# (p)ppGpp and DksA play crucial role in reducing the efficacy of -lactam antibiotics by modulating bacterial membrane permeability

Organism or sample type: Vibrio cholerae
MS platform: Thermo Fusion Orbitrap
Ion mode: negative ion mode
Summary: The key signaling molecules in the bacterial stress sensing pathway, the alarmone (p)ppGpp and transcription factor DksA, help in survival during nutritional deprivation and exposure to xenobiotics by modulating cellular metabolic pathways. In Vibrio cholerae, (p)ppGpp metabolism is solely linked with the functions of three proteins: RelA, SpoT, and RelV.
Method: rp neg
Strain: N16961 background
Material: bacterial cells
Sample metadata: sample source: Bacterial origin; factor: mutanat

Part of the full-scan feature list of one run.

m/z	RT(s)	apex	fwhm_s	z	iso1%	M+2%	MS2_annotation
221.8425	226	4.3e4	170	-	-	-
82.9717	226	3.6e4	18	-	-	-
524.6266	228	1.6e5	14	2	41	-
147.0661	233	5.2e5	7	1	6	-
245.1144	233	2.1e5	5	-	-	-	C10H17N2O5-
267.0737	235	1.1e6	7	-	-	-
335.0612	235	9.6e4	5	-	-	-
115.9205	235	4.2e4	9	-	-	-
117.0192	235	4.0e4	37	-	-	-
282.0846	237	9.4e5	7	1	11	-
438.5842	237	4.8e5	16	2	31	-
350.0720	237	1.1e5	7	-	-	-
328.0901	237	6.6e4	7	-	-	-	C11H14N5O7-
345.0802	237	5.9e4	7	-	-	-
603.6614	240	9.8e4	14	2	49	-
131.0348	240	5.4e4	7	-	-	-
160.8419	242	6.3e4	133	-	-	-
373.1003	244	1.9e5	7	1	15	-
122.0246	244	5.5e4	16	-	-	-
189.8580	244	5.0e4	108	-	-	-
115.9205	244	4.3e4	16	-	-	-
93.0077	247	4.8e4	32	-	-	-
221.9469	253	5.9e4	37	1	6	-
588.6561	254	1.7e5	7	2	45	-
102.9566	254	5.8e4	48	-	-	-
244.0828	256	8.7e4	7	-	-	-	C10H14NO6-
595.6639	260	3.6e6	7	2	52	-
606.6548	260	3.4e5	7	2	48	-
622.1195	260	2.5e5	9	2	64	-
617.6459	260	9.9e4	7	2	40	-
261.0552	260	4.3e4	7	-	-	-
162.8390	262	5.7e4	124	-	-	-
274.0934	263	2.1e5	5	-	-	-	C11H16NO7-
119.9468	263	5.4e4	69	-	-	-
93.0077	263	4.9e4	16	-	-	-
115.9205	267	5.2e4	35	-	-	-
584.1742	267	4.2e4	19	2	59	-
93.0077	270	5.0e4	12	-	-	-
477.1728	272	3.1e5	7	1	19	-
382.5506	272	1.4e5	19	2	25	-
409.0063	272	4.3e4	18	2	26	-
122.0246	281	6.0e4	25	-	-	-
523.1685	281	4.4e4	7	-	-	-
646.2582	283	1.3e5	7	-	-	-
101.0242	283	3.7e4	21	-	-	-
535.0847	285	1.3e5	9	2	41	-
561.5404	285	5.8e4	12	2	41	-
93.0077	285	5.3e4	11	-	-	-
259.1301	286	1.1e5	11	1	10	-
686.1420	290	5.9e4	7	-	-	-	C21H34N7O13P2S-
352.0644	290	4.1e4	5	-	-	-
357.0893	293	7.3e4	5	-	-	-
218.1034	295	2.5e5	5	-	-	-	pantothenic acid, C9H17NO5 [M-H]-
117.0192	295	3.7e4	53	-	-	-
185.0455	297	6.9e4	5	-	-	-
141.0556	297	5.2e4	7	-	-	-
93.0077	299	4.9e4	23	-	-	-
111.0198	300	3.6e4	128	-	-	-
190.9284	302	7.8e4	74	-	-	-
102.9566	304	6.3e4	64	-	-	-
122.0246	304	5.8e4	110	-	-	-
324.0952	308	4.8e5	5	1	13	-	C12H14N5O6-
387.0909	308	3.7e4	5	-	-	-
717.2952	309	4.9e5	5	1	31	8	C29H45N6O15-
739.2774	309	7.6e4	5	-	-	-
115.9205	309	5.9e4	25	-	-	-
149.0276	311	1.4e5	7	-	-	-
309.0843	311	1.4e5	5	-	-	-	C12H13N4O6-
403.5558	313	1.4e5	18	2	25	-
430.0115	313	4.5e4	19	2	31	-
728.2286	316	2.9e5	7	1	31	7	C30H34N9O13-
117.0555	316	9.7e4	7	-	-	-
93.0077	316	4.7e4	19	-	-	-
920.3749	318	2.2e5	5	1	43	12
942.3570	318	3.6e4	5	-	-	-
145.0505	320	6.4e4	9	-	-	-
101.0242	322	3.7e4	18	-	-	-
100.9334	322	3.4e4	41	-	-	-
206.9727	325	6.0e4	99	-	-	-
181.0506	331	6.2e4	5	-	-	-
115.9205	331	5.7e4	20	-	-	-
161.0818	331	3.8e4	7	-	-	-
101.0242	331	3.5e4	16	-	-	-
726.2130	332	1.2e5	9	1	34	-	C30H32N9O13-
547.0638	334	3.4e5	9	2	35	-
558.0547	334	5.2e4	9	-	-	-
93.0077	336	5.0e4	20	-	-	-
96.9599	336	3.6e4	94	-	-	-
342.0880	338	1.2e5	5	-	-	-	C12H16N5O5S-
134.0471	338	3.7e4	50	-	-	-
115.9205	341	5.5e4	20	-	-	-
102.9566	347	6.5e4	36	-	-	-
219.8455	347	3.5e4	101	-	-	-
129.0556	348	2.6e5	7	1	7	-
790.0665	348	7.1e4	9	1	27	-
394.5296	348	5.6e4	9	-	-	-
808.0772	348	4.5e4	9	-	-	-
111.0198	348	3.7e4	60	-	-	-
138.0559	357	3.7e4	5	-	-	-
146.9385	359	4.0e4	27	-	-	-
115.9205	361	6.5e4	21	-	-	-
183.0662	363	8.1e4	18	1	10	-	C9H11O4-
93.0077	363	5.2e4	30	-	-	-
784.1504	364	2.3e5	7	1	31	6
344.1828	368	7.4e4	7	-	-	-	C15H26N3O6-
129.0555	370	4.6e5	7	1	7	-
178.9777	370	5.8e4	48	-	-	-
165.0192	375	3.7e4	14	-	-	-
598.1611	375	3.4e4	7	-	-	-
190.9284	377	7.1e4	103	-	-	-
102.9566	377	6.7e4	23	-	-	-
91.0035	389	5.0e6	598	-	-	-
832.0772	389	7.3e4	9	1	31	-
415.5349	389	5.4e4	9	-	-	-
850.0877	389	4.5e4	9	1	36	-
121.0293	391	5.9e4	28	1	5	-
93.0077	391	4.8e4	23	-	-	-
455.0976	396	3.7e5	7	-	-	-
115.9205	396	7.1e4	41	-	-	-
146.9385	396	4.1e4	229	-	-	-
221.9469	409	7.9e4	253	1	6	-
102.9566	412	7.1e4	35	-	-	-
122.0246	412	4.9e4	12	-	-	-
178.9777	418	3.8e4	41	-	-	-
122.0246	425	5.0e4	14	-	-	-
421.1368	428	8.0e4	7	-	-	-	C18H21N4O8-
375.1312	428	4.1e4	7	-	-	-
100.9334	430	4.7e4	101	-	-	-
115.9205	432	7.6e4	25	-	-	-
130.9440	432	5.1e4	154	-	-	-
358.1986	434	4.5e4	9	-	-	-
172.0978	435	3.5e4	7	-	-	-
131.0712	437	8.9e4	9	-	-	-
122.0246	442	4.8e4	25	-	-	-
145.9307	442	4.3e4	58	-	-	-
93.0077	446	5.0e4	187	-	-	-
190.9284	449	6.0e4	27	-	-	-
100.9334	449	4.5e4	14	-	-	-
165.0556	453	1.7e5	7	-	-	-	C9H9O3-
146.9658	458	1.5e6	339	-	-	-
100.9334	458	4.7e4	9	-	-	-
144.0454	464	3.4e4	5	-	-	-
173.0819	467	1.6e5	7	-	-	-	Suberic acid, C8H14O4 [M-H]-
138.0195	469	3.4e4	9	-	-	-
244.9855	472	1.0e5	30	1	6	-
180.9893	474	6.3e4	28	-	-	-
171.0662	474	6.2e4	9	-	-	-	C8H11O4-
174.9560	476	3.2e5	351	-	-	-
100.9334	480	5.6e4	21	-	-	-
276.9918	485	1.5e5	50	1	8	-	C6H4F6NaO4-
485.2044	487	6.5e4	9	1	22	-	C24H29N4O7-
291.0075	488	1.1e5	59	1	9	-
343.1400	488	7.9e4	9	-	-	-
261.1346	488	4.2e4	11	-	-	-
137.0243	490	2.2e5	7	-	-	-	C7H5O3-
222.0020	490	8.4e4	7	-	-	-
212.9956	492	5.9e4	30	-	-	-
231.0062	492	4.7e4	25	-	-	-
192.9894	492	4.5e4	53	-	-	-
218.9862	494	4.3e4	18	-	-	-
191.9462	499	6.0e4	300	-	-	-
262.9762	501	5.9e4	11	-	-	-
187.0975	503	6.1e5	7	1	10	-	C9H15O4-
247.0012	503	1.4e5	21	-	-	-
228.9906	503	1.0e5	16	-	-	-
209.0795	503	7.9e4	7	-	-	-	C9H14NaO4-
241.0106	503	6.2e4	41	-	-	-
224.9957	503	3.4e4	39	-	-	-
245.0018	504	7.5e4	27	-	-	-
145.0869	504	4.6e4	7	-	-	-
171.1026	506	3.7e4	9	-	-	-
119.9468	508	1.1e5	248	-	-	-
242.9437	508	1.0e5	254	-	-	-
197.9632	508	3.9e4	215	-	-	-
273.0169	510	4.3e4	99	-	-	-
337.0294	512	3.8e4	59	-	-	-
323.0137	513	9.0e4	64	-	-	-
259.9339	513	3.5e4	220	-	-	-
308.9981	515	2.1e5	34	1	8	-	C7H5F7NaO4-
279.0074	515	7.3e4	20	-	-	-
305.0231	515	3.5e4	80	-	-	-
242.9862	515	3.4e4	39	-	-	-
230.9862	519	7.4e4	16	-	-	-
223.0000	519	3.7e4	46	-	-	-
294.9824	520	2.0e5	11	1	6	-
232.9855	520	4.3e4	12	-	-	-
336.9932	520	4.0e4	55	-	-	-
351.0089	520	3.9e4	57	-	-	-
262.9924	522	9.9e4	11	-	-	-
264.9918	524	4.5e5	11	1	5	3
341.0042	524	1.5e5	46	-	-	-
355.0199	524	8.6e4	59	-	-	-
368.9994	524	4.8e4	50	-	-	-
296.9979	526	1.7e5	11	-	-	-
373.0105	526	1.4e5	50	1	10	-
201.1132	526	1.4e5	7	-	-	-
238.9950	526	5.9e4	20	-	-	-
248.9967	526	5.9e4	14	-	-	-
310.9974	528	6.5e4	14	-	-	-
121.9439	528	3.7e4	167	-	-	-
